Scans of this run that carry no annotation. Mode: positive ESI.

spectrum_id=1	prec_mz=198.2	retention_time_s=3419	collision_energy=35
M/Z|Abund
66.9|131
68.9|317
71.9|152
78.9|163
80.9|443
82.9|1000
85.9|226
92.9|364
94.9|428
97.0|745
99.9|296
107.0|428
111.0|233
114.0|204
121.0|388
124.9|188
128.1|136
180.1|158
$$$$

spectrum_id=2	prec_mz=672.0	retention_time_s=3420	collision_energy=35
M/Z|Abund
297.5|367
357.2|272
369.4|204
399.2|234
454.8|304
473.5|283
491.4|192
500.1|238
501.0|493
566.4|491
567.3|343
585.7|172
590.2|289
592.0|186
613.2|199
639.4|267
651.1|281
653.5|1000
$$$$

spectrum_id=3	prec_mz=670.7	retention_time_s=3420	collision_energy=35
M/Z|Abund
297.2|314
369.1|427
385.6|584
447.6|923
451.3|406
475.6|375
508.2|384
510.3|754
550.1|609
559.3|485
562.0|595
578.8|457
616.2|418
624.2|565
633.8|1000
639.4|646
652.1|463
661.1|345
$$$$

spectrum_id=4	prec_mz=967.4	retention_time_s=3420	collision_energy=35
M/Z|Abund
615.3|349
913.4|847
931.7|872
949.8|1000
$$$$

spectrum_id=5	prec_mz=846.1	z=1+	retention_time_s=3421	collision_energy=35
M/Z|Abund
320.1|347
382.3|434
565.6|854
651.7|136
685.6|259
726.2|273
757.0|341
764.0|534
764.6|981
779.6|205
811.2|419
817.2|120
819.1|374
828.6|1000
829.6|289
$$$$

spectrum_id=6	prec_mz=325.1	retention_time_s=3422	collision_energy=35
M/Z|Abund
268.1|1000
269.1|207
288.9|85
307.2|46
$$$$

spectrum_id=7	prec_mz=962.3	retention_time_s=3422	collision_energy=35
M/Z|Abund
800.6|322
873.9|472
927.1|301
936.6|1000
942.8|766
$$$$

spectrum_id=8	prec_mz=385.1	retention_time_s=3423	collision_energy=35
M/Z|Abund
253.2|69
259.0|49
265.2|51
267.2|53
277.0|330
295.0|627
297.2|98
306.8|91
311.1|110
323.2|58
325.1|372
326.6|56
339.1|66
341.0|54
343.9|58
349.1|338
366.4|497
367.1|1000
$$$$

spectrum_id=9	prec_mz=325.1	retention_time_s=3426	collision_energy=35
M/Z|Abund
268.1|1000
269.1|183
288.9|48
307.2|38
$$$$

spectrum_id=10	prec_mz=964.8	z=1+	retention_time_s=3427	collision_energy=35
M/Z|Abund
853.7|209
868.0|206
920.2|1000
947.9|266
$$$$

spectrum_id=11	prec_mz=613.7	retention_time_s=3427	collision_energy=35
M/Z|Abund
181.2|286
307.0|467
309.1|363
395.5|301
439.3|375
467.5|375
479.0|351
481.2|417
496.1|316
500.0|299
508.7|389
516.9|387
555.4|424
568.4|578
569.2|287
593.4|645
595.1|1000
596.8|457
$$$$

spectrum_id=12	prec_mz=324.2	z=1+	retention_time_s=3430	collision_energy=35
M/Z|Abund
268.1|1000
$$$$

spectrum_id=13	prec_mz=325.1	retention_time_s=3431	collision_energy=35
M/Z|Abund
212.1|32
268.2|1000
269.3|208
288.9|65
$$$$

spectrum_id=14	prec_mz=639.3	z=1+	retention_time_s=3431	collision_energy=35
M/Z|Abund
211.2|113
248.6|137
345.5|182
355.3|299
413.5|124
459.3|343
477.4|388
495.6|157
551.4|140
567.4|249
570.1|126
585.3|588
589.9|192
603.5|1000
609.6|329
621.0|734
621.7|742
623.7|150
$$$$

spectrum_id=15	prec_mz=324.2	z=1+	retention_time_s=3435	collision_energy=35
M/Z|Abund
212.0|31
268.1|1000
$$$$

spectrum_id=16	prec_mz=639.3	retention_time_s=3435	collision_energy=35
M/Z|Abund
283.2|69
367.3|70
393.0|73
395.2|84
442.3|99
459.2|250
463.6|126
560.8|69
564.6|76
572.8|70
574.3|71
581.6|100
585.4|94
590.6|209
591.8|80
592.9|113
603.2|370
621.4|1000
$$$$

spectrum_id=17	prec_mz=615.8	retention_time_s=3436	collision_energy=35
M/Z|Abund
325.1|204
337.1|186
474.6|373
504.0|161
525.4|258
527.6|216
531.7|254
555.4|227
567.6|267
569.2|336
570.3|370
572.1|163
573.3|161
579.7|309
580.4|145
595.2|142
597.1|1000
598.3|637
$$$$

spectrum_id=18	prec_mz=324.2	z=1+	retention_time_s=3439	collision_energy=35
M/Z|Abund
212.1|32
268.2|1000
$$$$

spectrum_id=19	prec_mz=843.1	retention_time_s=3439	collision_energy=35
M/Z|Abund
314.3|393
325.4|203
451.0|271
478.1|359
481.3|298
631.3|291
668.6|1000
670.5|507
673.0|230
687.6|251
691.4|407
724.1|661
785.4|495
803.0|338
815.9|477
824.2|184
825.9|897
827.2|693
$$$$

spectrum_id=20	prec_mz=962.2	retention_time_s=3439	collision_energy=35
M/Z|Abund
287.1|231
475.4|296
617.7|482
671.5|148
722.6|119
867.5|445
885.3|229
918.2|416
928.5|175
929.3|1000
943.7|188
$$$$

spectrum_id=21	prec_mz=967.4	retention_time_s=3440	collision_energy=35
M/Z|Abund
405.2|264
665.2|235
732.0|1000
781.8|124
787.8|272
815.4|129
880.2|395
926.1|934
931.2|285
$$$$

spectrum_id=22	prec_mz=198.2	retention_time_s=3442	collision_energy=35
M/Z|Abund
66.9|161
68.9|431
71.9|149
78.9|156
80.9|459
82.9|935
85.9|190
92.9|454
94.9|365
96.9|1000
100.0|261
107.0|629
110.9|274
114.0|319
120.9|437
124.9|171
128.0|274
180.0|246
$$$$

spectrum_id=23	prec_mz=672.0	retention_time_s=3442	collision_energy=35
M/Z|Abund
265.0|284
325.1|130
367.1|121
463.1|184
477.0|1000
485.3|295
494.1|138
499.5|143
519.2|223
567.1|216
582.1|142
604.6|176
607.2|184
625.1|176
637.2|396
651.2|183
653.5|263
654.6|722
$$$$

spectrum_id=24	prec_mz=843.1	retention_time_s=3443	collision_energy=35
M/Z|Abund
381.0|365
553.0|85
595.0|567
598.2|114
612.4|145
665.1|281
669.3|83
681.6|124
690.8|304
735.1|442
743.3|678
780.0|576
803.4|497
806.6|1000
825.6|438
836.9|219
$$$$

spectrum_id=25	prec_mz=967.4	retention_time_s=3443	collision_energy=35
M/Z|Abund
417.3|497
423.2|746
687.0|537
837.4|112
841.5|1000
891.0|271
908.6|100
$$$$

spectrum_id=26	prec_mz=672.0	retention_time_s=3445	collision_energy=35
M/Z|Abund
251.4|324
277.2|308
335.3|246
366.4|226
463.6|334
491.3|1000
537.0|211
568.4|219
583.2|613
597.3|364
609.7|399
632.1|384
642.5|727
645.0|235
648.9|267
653.5|483
654.5|303
670.0|220
$$$$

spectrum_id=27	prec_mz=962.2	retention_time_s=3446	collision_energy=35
M/Z|Abund
304.2|316
461.4|265
871.6|122
895.8|192
923.4|627
932.5|1000
943.3|245
954.6|416
$$$$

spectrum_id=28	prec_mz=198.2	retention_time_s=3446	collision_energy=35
M/Z|Abund
66.9|229
68.9|548
70.9|184
71.9|222
78.9|312
80.9|261
82.9|933
85.9|237
93.0|338
94.9|588
96.9|1000
100.0|392
107.0|709
111.0|301
114.0|385
121.0|598
128.1|301
180.0|274
$$$$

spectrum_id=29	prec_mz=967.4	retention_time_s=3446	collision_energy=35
M/Z|Abund
601.6|691
648.3|186
825.2|504
853.1|422
926.2|587
948.4|1000
$$$$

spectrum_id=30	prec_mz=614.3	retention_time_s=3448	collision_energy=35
M/Z|Abund
349.4|285
405.1|206
426.3|214
448.0|361
452.5|634
456.6|149
459.1|341
466.2|199
479.5|194
519.1|235
523.8|266
525.2|130
548.7|183
553.6|176
555.3|219
571.0|215
583.7|199
596.5|1000
$$$$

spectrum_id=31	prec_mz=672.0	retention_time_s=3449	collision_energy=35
M/Z|Abund
213.3|284
237.2|297
344.4|331
439.2|387
470.1|357
481.5|615
526.3|667
555.3|347
566.9|673
571.7|575
597.2|446
609.5|298
626.8|309
627.8|346
650.3|415
653.9|895
655.1|484
657.5|1000
$$$$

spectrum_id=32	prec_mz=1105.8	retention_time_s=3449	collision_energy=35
M/Z|Abund
571.2|246
576.6|172
681.3|567
771.0|110
953.9|263
1075.3|1000
$$$$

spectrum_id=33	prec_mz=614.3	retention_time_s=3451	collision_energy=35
M/Z|Abund
233.1|414
242.1|357
398.2|472
415.3|320
452.4|1000
476.0|332
485.8|290
526.5|434
553.6|911
559.9|267
568.0|441
574.6|771
575.7|508
579.1|281
595.8|372
596.6|998
597.4|758
612.3|642
$$$$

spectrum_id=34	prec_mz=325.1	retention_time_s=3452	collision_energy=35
M/Z|Abund
212.2|32
268.2|1000
269.2|188
288.9|49
307.2|44
$$$$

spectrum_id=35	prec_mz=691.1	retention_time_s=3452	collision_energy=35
M/Z|Abund
294.5|169
311.8|126
325.3|207
413.1|173
433.1|150
555.8|359
569.5|193
587.2|120
624.0|182
632.5|299
648.7|161
655.9|123
657.9|543
658.6|120
662.8|162
663.6|274
672.5|437
673.4|1000
$$$$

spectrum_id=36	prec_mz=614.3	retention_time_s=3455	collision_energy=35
M/Z|Abund
209.3|339
281.0|287
308.3|461
313.2|829
330.4|415
349.5|447
452.3|625
456.1|320
546.5|384
547.1|295
556.1|428
567.3|430
568.7|355
578.1|546
579.1|526
591.1|412
596.1|1000
597.0|800
$$$$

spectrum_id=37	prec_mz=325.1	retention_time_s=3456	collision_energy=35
M/Z|Abund
212.1|33
268.2|1000
269.2|196
288.8|63
307.2|36
$$$$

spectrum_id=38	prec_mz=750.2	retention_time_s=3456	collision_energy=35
M/Z|Abund
313.1|219
385.3|125
443.1|137
527.2|157
560.7|118
597.0|121
619.0|178
649.6|133
691.5|151
697.8|141
708.7|381
712.0|522
714.5|179
727.4|181
731.2|189
732.4|186
735.5|1000
740.7|466
$$$$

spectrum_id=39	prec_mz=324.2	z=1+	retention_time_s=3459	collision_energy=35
M/Z|Abund
212.1|31
268.2|1000
$$$$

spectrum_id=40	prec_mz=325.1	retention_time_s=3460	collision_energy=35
M/Z|Abund
212.1|30
268.1|1000
269.2|199
289.0|64
307.1|37
$$$$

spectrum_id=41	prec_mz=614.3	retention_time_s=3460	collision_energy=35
M/Z|Abund
269.6|170
305.5|246
322.9|211
326.5|205
365.5|138
396.6|377
397.9|165
460.9|240
472.0|170
528.7|349
533.9|348
541.3|363
568.2|144
569.8|217
577.4|246
578.3|513
596.4|1000
611.6|375
$$$$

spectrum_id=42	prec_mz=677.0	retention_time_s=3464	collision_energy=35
M/Z|Abund
209.2|345
238.2|190
369.5|425
391.2|246
423.5|195
471.1|383
497.3|466
526.2|332
591.1|407
603.4|193
609.5|196
616.9|302
617.5|445
633.4|857
640.9|277
644.8|603
658.5|1000
666.5|371
$$$$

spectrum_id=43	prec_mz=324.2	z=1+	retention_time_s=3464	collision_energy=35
M/Z|Abund
212.1|33
268.1|1000
$$$$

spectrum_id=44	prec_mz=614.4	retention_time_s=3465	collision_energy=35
M/Z|Abund
229.2|357
306.5|307
309.3|196
381.9|230
424.1|654
427.3|194
443.1|327
467.3|250
499.8|308
539.8|421
540.6|973
550.7|447
577.7|344
584.1|198
594.3|237
596.1|1000
596.7|190
603.4|496
$$$$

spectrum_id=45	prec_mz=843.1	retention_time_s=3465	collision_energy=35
M/Z|Abund
547.3|384
600.8|185
601.4|163
613.3|333
661.9|144
726.6|293
729.2|185
747.2|216
753.3|305
761.7|589
766.7|205
770.8|156
776.1|555
783.3|208
799.1|305
812.8|326
824.2|443
833.4|1000
$$$$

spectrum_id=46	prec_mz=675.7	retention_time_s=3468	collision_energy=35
M/Z|Abund
337.2|212
411.1|357
455.2|546
473.4|184
483.4|319
490.3|186
514.1|258
524.4|507
579.4|426
585.3|436
587.3|235
615.1|1000
630.1|233
632.5|293
657.3|940
657.9|282
661.1|212
667.7|744
$$$$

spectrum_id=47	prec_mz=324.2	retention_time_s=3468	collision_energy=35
M/Z|Abund
212.0|39
268.1|1000
$$$$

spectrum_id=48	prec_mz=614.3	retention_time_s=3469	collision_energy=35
M/Z|Abund
203.1|165
349.4|511
415.6|251
436.0|209
439.4|141
458.3|261
497.1|292
540.4|496
556.7|148
578.2|535
586.7|274
587.5|265
596.0|1000
596.9|515
605.0|205
608.9|306
612.3|183
614.0|177
$$$$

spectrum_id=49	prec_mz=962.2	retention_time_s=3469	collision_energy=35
M/Z|Abund
577.2|279
581.3|334
613.6|665
620.5|367
639.1|186
641.3|189
656.2|159
779.9|236
842.6|506
898.5|1000
$$$$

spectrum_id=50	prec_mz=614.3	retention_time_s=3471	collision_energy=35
M/Z|Abund
178.9|366
259.0|337
284.2|505
297.3|331
306.3|706
349.7|903
385.1|421
394.7|710
472.1|448
484.4|1000
487.2|636
517.9|418
538.1|464
556.3|395
559.9|392
567.6|372
578.0|496
597.7|706
$$$$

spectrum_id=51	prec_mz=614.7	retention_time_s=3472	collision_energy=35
M/Z|Abund
235.2|572
255.3|389
329.8|244
370.1|225
425.5|384
441.3|1000
452.2|247
460.1|364
479.6|221
501.1|322
523.3|425
557.6|239
568.4|321
570.1|246
578.2|233
584.7|418
596.3|880
597.4|241
$$$$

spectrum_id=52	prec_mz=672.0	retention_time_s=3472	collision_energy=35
M/Z|Abund
355.1|154
453.0|175
465.5|217
473.4|204
476.0|350
478.8|484
491.5|171
498.3|240
548.4|167
567.2|1000
609.4|193
613.3|382
632.8|151
636.1|271
640.2|215
641.7|225
652.6|156
660.0|206
$$$$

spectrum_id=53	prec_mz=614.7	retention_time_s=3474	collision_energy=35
M/Z|Abund
302.3|313
349.1|340
356.0|212
382.3|323
452.3|271
502.0|202
525.6|388
526.6|230
547.0|267
560.5|374
566.0|382
571.2|541
573.2|529
577.9|444
594.0|258
596.1|1000
597.2|609
609.7|201
$$$$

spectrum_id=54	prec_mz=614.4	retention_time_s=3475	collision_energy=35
M/Z|Abund
310.3|156
326.2|115
352.2|101
371.6|103
379.2|226
386.2|426
414.4|110
432.1|112
444.4|229
465.9|115
488.8|196
493.0|104
532.6|394
557.2|212
594.1|344
596.0|1000
597.1|142
614.6|164
$$$$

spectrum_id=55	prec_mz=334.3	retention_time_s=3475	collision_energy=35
M/Z|Abund
280.3|33
298.2|151
316.3|1000
$$$$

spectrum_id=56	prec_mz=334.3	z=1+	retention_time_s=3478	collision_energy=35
M/Z|Abund
280.3|32
298.3|162
316.3|1000
$$$$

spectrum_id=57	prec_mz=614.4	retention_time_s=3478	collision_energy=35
M/Z|Abund
293.1|355
349.3|323
418.0|636
440.3|269
467.4|329
468.7|411
495.9|515
508.3|367
514.0|539
516.5|336
538.3|381
554.4|488
557.6|305
567.8|394
573.8|355
592.7|923
596.1|1000
597.1|432
$$$$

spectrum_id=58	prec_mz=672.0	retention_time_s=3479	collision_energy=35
M/Z|Abund
379.0|506
457.2|368
490.3|441
513.0|484
515.0|331
533.2|609
546.0|477
567.3|1000
582.0|536
583.8|776
597.6|724
600.7|344
635.5|856
653.3|568
654.0|425
655.0|834
657.1|428
658.3|448
$$$$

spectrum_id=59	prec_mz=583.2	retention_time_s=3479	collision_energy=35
M/Z|Abund
192.8|83
248.9|85
309.2|287
317.2|333
339.5|94
353.2|86
365.2|158
383.0|84
401.0|179
445.2|307
495.1|119
529.0|90
532.1|181
537.3|127
547.0|216
564.7|214
565.3|1000
574.1|87
$$$$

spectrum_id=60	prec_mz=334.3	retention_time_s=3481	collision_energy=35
M/Z|Abund
280.4|32
298.3|181
316.3|1000
$$$$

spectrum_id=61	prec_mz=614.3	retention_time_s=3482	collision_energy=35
M/Z|Abund
296.2|398
324.2|303
377.1|340
434.3|550
450.1|341
460.8|369
463.3|288
484.3|416
494.2|406
524.7|306
543.0|507
575.1|301
578.2|495
595.9|1000
596.9|628
604.7|368
605.9|296
607.9|302
$$$$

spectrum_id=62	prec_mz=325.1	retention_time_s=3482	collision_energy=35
M/Z|Abund
212.1|32
268.2|1000
269.2|207
288.9|70
307.2|40
$$$$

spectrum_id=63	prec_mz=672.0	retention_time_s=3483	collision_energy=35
M/Z|Abund
250.1|248
409.5|270
425.3|225
427.3|327
479.1|527
515.7|419
537.0|218
543.0|312
567.4|957
588.5|369
604.5|516
611.4|211
635.7|282
642.2|208
644.5|368
652.0|206
653.4|1000
654.6|354
$$$$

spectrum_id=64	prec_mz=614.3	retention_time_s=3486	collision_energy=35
M/Z|Abund
227.1|281
323.3|360
349.6|321
359.3|308
432.1|436
505.7|420
509.2|1000
553.7|325
554.5|344
565.0|746
565.9|399
573.3|496
576.4|451
577.9|994
583.0|286
585.1|295
587.1|287
596.3|638
$$$$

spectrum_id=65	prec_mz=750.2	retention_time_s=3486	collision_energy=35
M/Z|Abund
263.3|376
283.9|168
365.3|163
498.7|271
623.6|420
626.8|278
656.0|222
661.6|183
676.2|224
683.2|812
692.6|530
704.2|244
705.9|899
706.9|170
718.7|745
729.9|485
732.3|1000
750.0|514
$$$$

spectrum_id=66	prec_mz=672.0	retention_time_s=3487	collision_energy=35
M/Z|Abund
324.9|618
339.5|366
381.3|374
383.3|316
419.4|566
435.0|370
491.2|344
511.2|419
552.3|528
567.3|638
613.5|437
625.5|1000
627.3|356
635.2|748
636.1|829
653.4|415
654.6|984
671.7|578
$$$$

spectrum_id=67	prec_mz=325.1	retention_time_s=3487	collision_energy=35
M/Z|Abund
212.1|32
268.1|1000
269.2|201
288.9|87
307.1|46
$$$$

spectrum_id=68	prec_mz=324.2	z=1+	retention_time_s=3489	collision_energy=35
M/Z|Abund
212.0|37
268.1|1000
$$$$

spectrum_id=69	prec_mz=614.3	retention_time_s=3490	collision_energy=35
M/Z|Abund
310.3|431
322.2|402
400.1|301
419.9|319
425.2|292
427.2|307
429.8|268
450.6|674
516.5|457
556.7|820
566.6|614
568.2|515
570.1|510
572.5|478
578.9|588
596.0|1000
597.2|807
605.8|545
$$$$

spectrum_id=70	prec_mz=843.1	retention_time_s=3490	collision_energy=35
M/Z|Abund
331.2|641
343.1|472
433.2|393
518.2|230
599.2|426
609.4|579
676.3|672
690.6|583
691.2|802
713.3|906
715.5|859
755.5|377
756.5|462
772.3|725
775.1|1000
777.7|852
821.7|176
824.2|568
$$$$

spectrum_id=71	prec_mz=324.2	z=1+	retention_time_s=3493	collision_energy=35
M/Z|Abund
212.1|34
268.1|1000
$$$$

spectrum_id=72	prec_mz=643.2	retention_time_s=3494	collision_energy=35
M/Z|Abund
207.1|1000
317.1|278
327.1|160
351.2|187
356.9|129
369.1|233
417.0|198
419.2|281
448.6|127
483.6|246
583.4|225
589.0|154
597.0|284
607.4|226
610.8|204
624.8|838
625.5|562
635.8|164
$$$$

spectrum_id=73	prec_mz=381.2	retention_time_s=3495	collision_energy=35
M/Z|Abund
193.1|40
195.1|38
209.2|36
237.1|55
239.2|43
251.1|35
265.2|36
279.2|32
281.0|80
291.3|52
293.2|66
321.2|125
323.1|130
335.2|144
339.7|73
345.2|69
363.2|1000
364.4|108
$$$$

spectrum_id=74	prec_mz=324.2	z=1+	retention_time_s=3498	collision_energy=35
M/Z|Abund
268.1|1000
$$$$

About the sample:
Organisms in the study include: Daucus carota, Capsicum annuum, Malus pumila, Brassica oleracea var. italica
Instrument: LTQ-FT (Thermo Fisher Scientific)
Sample: tissue: fruit; isolate: KDRI2022_SE62_KP001; organism: Malus pumila
Title: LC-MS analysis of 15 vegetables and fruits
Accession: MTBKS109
